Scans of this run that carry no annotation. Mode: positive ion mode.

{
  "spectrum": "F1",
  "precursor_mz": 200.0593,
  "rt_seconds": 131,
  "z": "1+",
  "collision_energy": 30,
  "x": [65.095, 98.976, 116.986],
  "height": [32, 100, 79]
}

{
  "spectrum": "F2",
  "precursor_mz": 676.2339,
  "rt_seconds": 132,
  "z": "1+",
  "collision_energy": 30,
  "x": [66.939, 166.980, 277.755, 361.924, 455.407, 557.165, 616.175],
  "height": [4, 5, 5, 5, 5, 31, 100]
}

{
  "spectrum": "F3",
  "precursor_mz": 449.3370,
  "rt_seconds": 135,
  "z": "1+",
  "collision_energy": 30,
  "x": [59.061],
  "height": [100]
}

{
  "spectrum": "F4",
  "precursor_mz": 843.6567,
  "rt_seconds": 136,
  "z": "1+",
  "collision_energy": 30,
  "x": [60.082, 86.097, 165.839, 184.073, 230.940, 340.155, 352.882, 411.307, 500.692, 624.330],
  "height": [4, 7, 3, 100, 3, 4, 3, 4, 4, 5]
}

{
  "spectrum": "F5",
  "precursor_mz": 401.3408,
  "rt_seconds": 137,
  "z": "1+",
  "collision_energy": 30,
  "x": [58.815, 65.413, 91.555, 133.591, 163.149, 202.415, 401.339],
  "height": [30, 24, 100, 36, 39, 39, 76]
}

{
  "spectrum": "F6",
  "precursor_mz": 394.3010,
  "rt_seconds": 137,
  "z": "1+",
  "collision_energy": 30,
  "x": [66.043, 71.087, 89.060, 133.086, 149.024, 150.027, 151.028, 156.865, 195.123, 394.300],
  "height": [15, 21, 34, 21, 12, 25, 16, 12, 34, 100]
}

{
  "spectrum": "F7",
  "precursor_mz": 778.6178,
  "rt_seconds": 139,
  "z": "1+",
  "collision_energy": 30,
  "x": [129.055, 184.073, 265.156, 332.293, 420.478, 663.197],
  "height": [61, 100, 55, 62, 65, 71]
}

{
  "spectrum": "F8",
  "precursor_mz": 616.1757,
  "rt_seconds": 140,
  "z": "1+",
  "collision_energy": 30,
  "x": [52.151, 91.554, 149.058, 171.527, 557.163, 616.175],
  "height": [13, 46, 16, 18, 82, 100]
}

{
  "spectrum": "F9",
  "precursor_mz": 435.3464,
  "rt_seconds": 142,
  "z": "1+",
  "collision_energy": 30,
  "x": [57.071, 59.061, 113.125, 153.055, 169.890, 277.181, 394.303],
  "height": [43, 100, 46, 45, 40, 48, 82]
}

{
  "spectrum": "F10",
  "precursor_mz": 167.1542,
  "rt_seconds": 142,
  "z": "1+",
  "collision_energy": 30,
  "x": [55.132, 59.846, 76.120, 78.369, 87.357, 91.556, 110.461, 149.023, 156.315, 167.154],
  "height": [3, 2, 3, 2, 3, 3, 3, 37, 3, 100]
}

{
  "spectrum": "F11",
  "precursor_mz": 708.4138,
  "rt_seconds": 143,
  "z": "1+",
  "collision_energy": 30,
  "x": [88.113],
  "height": [100]
}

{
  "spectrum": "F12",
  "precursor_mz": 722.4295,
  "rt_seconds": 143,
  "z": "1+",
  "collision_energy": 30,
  "x": [60.082, 102.128],
  "height": [3, 100]
}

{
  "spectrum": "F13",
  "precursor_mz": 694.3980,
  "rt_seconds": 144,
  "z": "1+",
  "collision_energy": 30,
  "x": [74.097, 183.168, 297.253, 438.116, 612.161, 621.312, 625.996, 684.157],
  "height": [100, 2, 2, 2, 2, 2, 2, 2]
}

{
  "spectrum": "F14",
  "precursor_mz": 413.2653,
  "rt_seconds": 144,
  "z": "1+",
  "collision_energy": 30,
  "x": [50.023, 218.131, 273.157, 351.165, 380.468, 413.264],
  "height": [36, 48, 52, 44, 49, 100]
}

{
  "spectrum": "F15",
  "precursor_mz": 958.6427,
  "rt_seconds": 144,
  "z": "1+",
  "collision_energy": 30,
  "x": [215.144, 223.052, 271.205, 279.114, 309.309, 385.327, 433.151, 453.126, 509.184, 621.312],
  "height": [20, 71, 25, 58, 19, 19, 29, 22, 97, 100]
}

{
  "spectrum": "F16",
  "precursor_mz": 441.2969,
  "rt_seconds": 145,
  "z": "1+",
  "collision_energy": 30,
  "x": [56.463, 58.235, 91.552, 93.435, 100.438, 103.850, 441.295],
  "height": [14, 15, 54, 15, 15, 18, 100]
}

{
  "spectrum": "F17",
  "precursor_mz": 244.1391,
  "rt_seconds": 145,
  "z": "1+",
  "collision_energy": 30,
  "x": [101.009, 110.139, 112.944, 119.019, 137.029, 142.035, 160.045, 161.066, 179.076, 184.081],
  "height": [29, 6, 7, 100, 47, 59, 27, 99, 60, 6]
}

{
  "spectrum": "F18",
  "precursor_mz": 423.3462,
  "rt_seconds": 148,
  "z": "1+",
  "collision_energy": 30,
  "x": [57.071, 71.086, 85.102, 165.091, 177.091],
  "height": [100, 77, 36, 37, 41]
}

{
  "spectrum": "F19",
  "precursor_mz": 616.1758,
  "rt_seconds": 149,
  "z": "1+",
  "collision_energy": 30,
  "x": [76.002, 100.887, 102.098, 120.886, 168.036, 509.295, 557.159, 616.181],
  "height": [13, 11, 14, 12, 13, 16, 50, 100]
}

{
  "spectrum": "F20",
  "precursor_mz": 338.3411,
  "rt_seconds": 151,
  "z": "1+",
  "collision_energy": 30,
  "x": [71.086, 83.086, 97.102, 106.031, 109.101, 111.117, 256.264, 288.842, 293.781, 338.340],
  "height": [35, 64, 73, 32, 34, 48, 59, 34, 38, 100]
}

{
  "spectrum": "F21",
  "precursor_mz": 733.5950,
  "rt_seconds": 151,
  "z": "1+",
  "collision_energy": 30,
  "x": [86.097, 132.106, 184.073, 261.911, 284.908, 317.726, 495.991, 549.066],
  "height": [5, 2, 100, 1, 2, 2, 2, 2]
}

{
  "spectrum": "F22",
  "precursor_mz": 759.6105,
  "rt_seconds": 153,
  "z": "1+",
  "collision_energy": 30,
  "x": [86.097, 116.972, 184.073, 239.178, 386.841, 458.035, 462.447, 544.274, 660.680, 741.943],
  "height": [5, 2, 100, 2, 2, 2, 2, 2, 3, 3]
}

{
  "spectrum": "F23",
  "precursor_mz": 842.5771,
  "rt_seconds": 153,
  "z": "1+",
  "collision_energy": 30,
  "x": [59.061, 101.939, 184.074, 270.072, 755.642, 777.983],
  "height": [100, 1, 2, 1, 1, 1]
}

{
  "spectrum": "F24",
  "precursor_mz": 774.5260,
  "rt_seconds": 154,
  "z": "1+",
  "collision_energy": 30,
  "x": [79.062, 86.097, 95.086, 102.128, 124.999, 184.073, 289.337, 314.260],
  "height": [4, 5, 4, 4, 4, 100, 4, 4]
}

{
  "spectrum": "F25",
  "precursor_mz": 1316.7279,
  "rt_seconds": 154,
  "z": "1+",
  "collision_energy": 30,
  "x": [103.075, 152.025, 159.812, 184.074, 616.177],
  "height": [7, 8, 8, 8, 100]
}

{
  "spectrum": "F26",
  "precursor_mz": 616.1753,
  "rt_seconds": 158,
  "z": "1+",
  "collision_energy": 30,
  "x": [55.053, 232.985, 423.116, 557.163, 616.178],
  "height": [13, 17, 17, 52, 100]
}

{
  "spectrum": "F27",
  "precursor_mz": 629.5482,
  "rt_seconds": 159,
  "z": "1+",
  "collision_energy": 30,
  "x": [57.071, 67.055, 71.086, 79.055, 81.070, 85.102, 93.071, 95.086, 107.086, 629.548],
  "height": [80, 43, 100, 33, 80, 52, 80, 81, 42, 58]
}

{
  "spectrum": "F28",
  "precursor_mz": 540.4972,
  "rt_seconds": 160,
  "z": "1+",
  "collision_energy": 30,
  "x": [85.029, 110.106, 123.883, 138.959, 192.225, 217.044, 256.828, 362.156, 468.075, 540.496],
  "height": [100, 46, 46, 46, 54, 46, 47, 61, 59, 90]
}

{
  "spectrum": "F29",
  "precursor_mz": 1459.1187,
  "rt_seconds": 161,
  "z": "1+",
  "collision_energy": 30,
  "x": [125.000, 184.073, 185.077, 198.089, 506.728, 756.554, 1130.124, 1190.923, 1200.766, 1434.477],
  "height": [4, 100, 5, 1, 1, 3, 1, 1, 1, 1]
}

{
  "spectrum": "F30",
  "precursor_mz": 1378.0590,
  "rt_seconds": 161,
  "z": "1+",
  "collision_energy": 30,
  "x": [124.999, 184.073, 243.021, 370.314, 581.449, 952.358],
  "height": [5, 100, 4, 3, 4, 4]
}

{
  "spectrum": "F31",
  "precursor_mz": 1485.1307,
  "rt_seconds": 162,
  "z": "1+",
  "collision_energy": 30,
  "x": [125.000, 148.185, 158.888, 184.073, 395.849, 493.536, 983.023],
  "height": [7, 2, 2, 100, 2, 2, 2]
}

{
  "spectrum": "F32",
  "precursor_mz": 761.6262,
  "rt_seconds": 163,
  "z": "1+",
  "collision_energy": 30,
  "x": [65.880, 85.224, 91.556, 127.126, 184.073, 188.543, 228.054, 258.523, 266.582, 281.410],
  "height": [4, 5, 21, 5, 100, 4, 6, 5, 6, 5]
}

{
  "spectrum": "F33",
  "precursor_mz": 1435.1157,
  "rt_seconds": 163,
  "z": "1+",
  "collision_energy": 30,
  "x": [98.984, 104.108, 125.000, 184.073, 315.833, 598.252, 732.553, 741.009, 1004.386, 1192.614],
  "height": [1, 2, 3, 100, 1, 1, 3, 1, 1, 1]
}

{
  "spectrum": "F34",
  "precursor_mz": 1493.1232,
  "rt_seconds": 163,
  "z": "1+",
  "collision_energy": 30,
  "x": [125.000, 157.964, 165.198, 169.099, 184.073, 317.366, 318.861, 591.552, 1141.796],
  "height": [5, 1, 1, 1, 100, 1, 1, 1, 1]
}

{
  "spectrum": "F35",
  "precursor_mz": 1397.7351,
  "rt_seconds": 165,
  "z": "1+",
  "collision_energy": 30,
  "x": [228.899, 400.689, 458.794, 470.820, 557.166, 616.177, 660.648, 858.964],
  "height": [10, 11, 10, 9, 15, 100, 10, 10]
}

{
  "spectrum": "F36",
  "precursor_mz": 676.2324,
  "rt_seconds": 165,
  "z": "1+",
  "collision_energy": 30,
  "x": [136.062, 155.010, 157.032, 184.073, 198.899, 199.103, 209.760, 228.160, 557.163, 616.176],
  "height": [13, 18, 14, 44, 13, 12, 16, 15, 35, 100]
}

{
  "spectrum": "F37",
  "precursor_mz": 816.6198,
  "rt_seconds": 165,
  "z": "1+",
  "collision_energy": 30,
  "x": [69.071, 71.086, 81.071, 86.097, 95.086, 109.102, 125.000, 184.073, 631.564, 758.566],
  "height": [1, 1, 2, 5, 1, 1, 2, 100, 4, 2]
}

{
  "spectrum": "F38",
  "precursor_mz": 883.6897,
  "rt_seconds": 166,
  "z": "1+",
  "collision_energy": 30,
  "x": [67.813, 75.423, 79.673, 91.554, 184.073, 251.464],
  "height": [15, 16, 14, 100, 37, 18]
}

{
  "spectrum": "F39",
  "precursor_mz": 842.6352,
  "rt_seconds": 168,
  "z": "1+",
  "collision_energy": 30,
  "x": [60.082, 86.097, 125.000, 184.037, 184.073, 453.780, 478.326, 485.835, 657.581],
  "height": [2, 6, 2, 1, 100, 1, 1, 1, 4]
}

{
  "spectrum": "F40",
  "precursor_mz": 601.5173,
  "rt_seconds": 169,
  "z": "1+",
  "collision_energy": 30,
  "x": [67.055, 69.071, 81.070, 83.086, 93.070, 95.086, 109.101, 135.117, 286.961, 601.517],
  "height": [100, 52, 90, 79, 36, 74, 37, 52, 29, 59]
}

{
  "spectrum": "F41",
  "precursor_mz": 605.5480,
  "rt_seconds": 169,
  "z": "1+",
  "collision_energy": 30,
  "x": [53.965, 55.915, 71.086, 72.001, 83.086, 95.086, 97.102, 605.547],
  "height": [46, 51, 85, 49, 63, 91, 93, 100]
}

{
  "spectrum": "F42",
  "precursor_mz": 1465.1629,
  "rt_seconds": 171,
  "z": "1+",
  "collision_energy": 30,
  "x": [125.000, 184.073, 185.076, 307.255, 446.088, 501.927, 509.060, 734.565, 905.266, 1292.843],
  "height": [4, 100, 3, 2, 2, 2, 2, 3, 2, 2]
}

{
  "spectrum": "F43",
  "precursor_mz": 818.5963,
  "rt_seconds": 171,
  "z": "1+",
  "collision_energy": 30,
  "x": [81.070, 86.097, 93.071, 95.086, 125.000, 184.073, 633.583, 677.553, 760.581],
  "height": [1, 5, 1, 2, 2, 100, 3, 3, 1]
}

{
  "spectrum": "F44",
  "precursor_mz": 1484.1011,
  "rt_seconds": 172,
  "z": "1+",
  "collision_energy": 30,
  "x": [125.000, 184.073, 760.584],
  "height": [4, 100, 4]
}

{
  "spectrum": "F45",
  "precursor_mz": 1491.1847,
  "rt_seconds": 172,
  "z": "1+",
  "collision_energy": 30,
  "x": [104.108, 123.983, 125.000, 184.073, 203.090, 352.335, 453.044, 598.702, 600.647, 1171.873],
  "height": [2, 2, 5, 100, 2, 2, 2, 2, 2, 2]
}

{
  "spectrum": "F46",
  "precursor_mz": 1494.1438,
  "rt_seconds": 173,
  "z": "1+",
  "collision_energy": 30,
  "x": [125.000, 184.073, 211.045, 387.289, 577.517, 627.533, 628.529, 641.124, 805.747, 1119.716],
  "height": [4, 100, 2, 2, 8, 6, 4, 2, 2, 2]
}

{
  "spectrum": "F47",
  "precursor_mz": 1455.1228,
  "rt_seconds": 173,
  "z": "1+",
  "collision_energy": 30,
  "x": [151.791, 184.073, 199.412, 248.035, 495.614, 690.125],
  "height": [12, 100, 14, 15, 14, 15]
}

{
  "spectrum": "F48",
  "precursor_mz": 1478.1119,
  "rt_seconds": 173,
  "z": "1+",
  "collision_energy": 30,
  "x": [125.000, 184.073, 760.586],
  "height": [5, 100, 5]
}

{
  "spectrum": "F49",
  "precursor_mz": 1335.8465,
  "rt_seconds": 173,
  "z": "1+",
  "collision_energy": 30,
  "x": [126.055, 144.065, 186.076, 204.086, 262.253, 264.268, 280.263, 282.279, 610.591, 628.604],
  "height": [30, 11, 15, 30, 58, 100, 9, 14, 12, 28]
}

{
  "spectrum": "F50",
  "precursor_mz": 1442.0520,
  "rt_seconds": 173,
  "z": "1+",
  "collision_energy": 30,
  "x": [121.101, 176.963, 184.073, 361.275, 364.262, 521.371, 577.519, 1081.704],
  "height": [9, 5, 6, 27, 17, 5, 100, 6]
}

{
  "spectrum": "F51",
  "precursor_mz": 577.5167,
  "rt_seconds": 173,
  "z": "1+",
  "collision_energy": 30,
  "x": [57.071, 69.071, 71.086, 81.071, 83.086, 85.102, 95.086, 97.102, 109.102, 577.518],
  "height": [75, 41, 52, 55, 67, 36, 93, 37, 51, 100]
}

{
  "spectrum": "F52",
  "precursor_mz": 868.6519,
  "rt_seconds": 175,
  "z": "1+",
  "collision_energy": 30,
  "x": [67.003, 184.073, 274.756, 306.317, 718.734],
  "height": [3, 100, 3, 3, 3]
}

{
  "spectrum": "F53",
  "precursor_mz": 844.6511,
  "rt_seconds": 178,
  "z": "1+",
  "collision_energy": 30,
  "x": [70.978, 86.097, 184.073, 185.076, 475.982, 529.757, 720.770],
  "height": [6, 8, 100, 8, 7, 7, 7]
}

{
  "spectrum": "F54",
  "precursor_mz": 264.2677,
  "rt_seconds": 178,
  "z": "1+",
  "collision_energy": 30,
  "x": [54.974, 116.053, 141.105, 172.116, 264.268],
  "height": [25, 51, 41, 38, 100]
}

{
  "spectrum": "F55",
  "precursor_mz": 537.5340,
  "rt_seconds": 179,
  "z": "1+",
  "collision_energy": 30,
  "x": [281.295, 282.279, 299.305, 537.538],
  "height": [24, 100, 24, 2]
}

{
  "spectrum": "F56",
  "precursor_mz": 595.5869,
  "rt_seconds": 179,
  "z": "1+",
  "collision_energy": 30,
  "x": [59.061, 80.707, 81.413, 90.238, 91.550, 91.557, 108.223, 117.063, 156.240, 198.243],
  "height": [100, 1, 2, 2, 5, 6, 2, 2, 2, 2]
}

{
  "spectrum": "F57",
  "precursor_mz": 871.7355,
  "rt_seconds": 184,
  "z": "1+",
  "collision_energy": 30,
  "x": [86.097, 125.000, 184.073],
  "height": [5, 2, 100]
}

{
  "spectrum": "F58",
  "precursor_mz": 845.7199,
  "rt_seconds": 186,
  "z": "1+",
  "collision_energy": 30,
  "x": [86.097, 87.899, 112.984, 184.073, 235.905, 431.749, 547.078, 642.161],
  "height": [8, 3, 3, 100, 3, 4, 4, 4]
}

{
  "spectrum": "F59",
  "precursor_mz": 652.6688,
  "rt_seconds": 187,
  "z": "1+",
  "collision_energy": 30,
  "x": [88.113, 487.705, 523.885, 566.072],
  "height": [100, 3, 3, 3]
}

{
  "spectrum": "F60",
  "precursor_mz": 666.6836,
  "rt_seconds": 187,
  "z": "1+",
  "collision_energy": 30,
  "x": [91.063, 102.128, 141.007, 311.293],
  "height": [4, 100, 4, 7]
}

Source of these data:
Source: Homo sapiens
MS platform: Thermo Q Exactive Orbitrap
Clinical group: maple syrup urine disease
Material: whole blood
Method: reversed-phase C18, positive mode
Extract: methanol
Run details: sample source: Whole blood; disease state: MSUD
Study: Untargeted lipidomics characterization of blood samples from patients with maple syrup urine disease (MSUD) in comparison to healthy controls
Accession: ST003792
